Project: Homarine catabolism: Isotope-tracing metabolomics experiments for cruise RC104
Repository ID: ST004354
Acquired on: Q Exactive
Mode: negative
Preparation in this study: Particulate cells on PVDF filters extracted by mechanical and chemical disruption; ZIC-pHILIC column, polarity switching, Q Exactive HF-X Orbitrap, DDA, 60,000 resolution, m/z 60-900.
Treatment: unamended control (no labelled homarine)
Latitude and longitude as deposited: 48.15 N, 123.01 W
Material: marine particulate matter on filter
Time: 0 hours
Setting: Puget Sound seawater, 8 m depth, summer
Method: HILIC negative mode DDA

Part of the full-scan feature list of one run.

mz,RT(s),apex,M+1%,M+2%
171.8311,589,4.6e4,-,-
208.7889,589,2.6e4,-,-
174.8279,589,2.0e4,-,-
96.9522,589,1.9e4,-,-
226.9066,589,1.7e4,-,-
153.8675,589,1.5e4,-,-
123.6810,589,1.2e4,-,-
185.9271,590,3.4e4,-,-
211.9115,590,2.6e4,-,-
187.0968,590,2.1e4,-,-
150.9174,590,1.9e4,-,-
166.9270,590,1.8e4,-,-
133.8858,591,7.8e4,-,-
138.8745,593,6.2e4,-,-
164.8384,593,6.2e4,-,-
258.1344,593,5.0e4,-,-
180.0657,593,1.2e4,-,-
178.8329,594,4.4e4,-,-
171.8300,594,3.2e4,-,-
116.8923,594,2.4e4,-,-
210.9311,594,2.1e4,-,-
133.0508,595,4.8e4,-,-
107.0237,595,4.0e4,-,-
159.0665,595,3.6e4,-,-
84.0190,595,2.1e4,-,-
107.0431,596,7.1e4,-,-
163.0616,596,7.0e4,-,-
243.1710,596,4.7e4,-,-
65.9972,596,4.6e4,-,-
253.0927,596,3.0e4,-,-
136.8607,596,2.9e4,-,-
289.0694,596,2.8e4,-,-
104.0241,596,2.3e4,-,-
268.7617,596,1.5e4,-,-
96.9527,597,2.1e4,-,-
116.0024,597,2.0e4,-,-
174.8281,597,1.8e4,-,-
211.2790,599,3.3e4,-,-
196.0641,599,2.3e4,-,-
166.8339,600,4.5e4,-,-
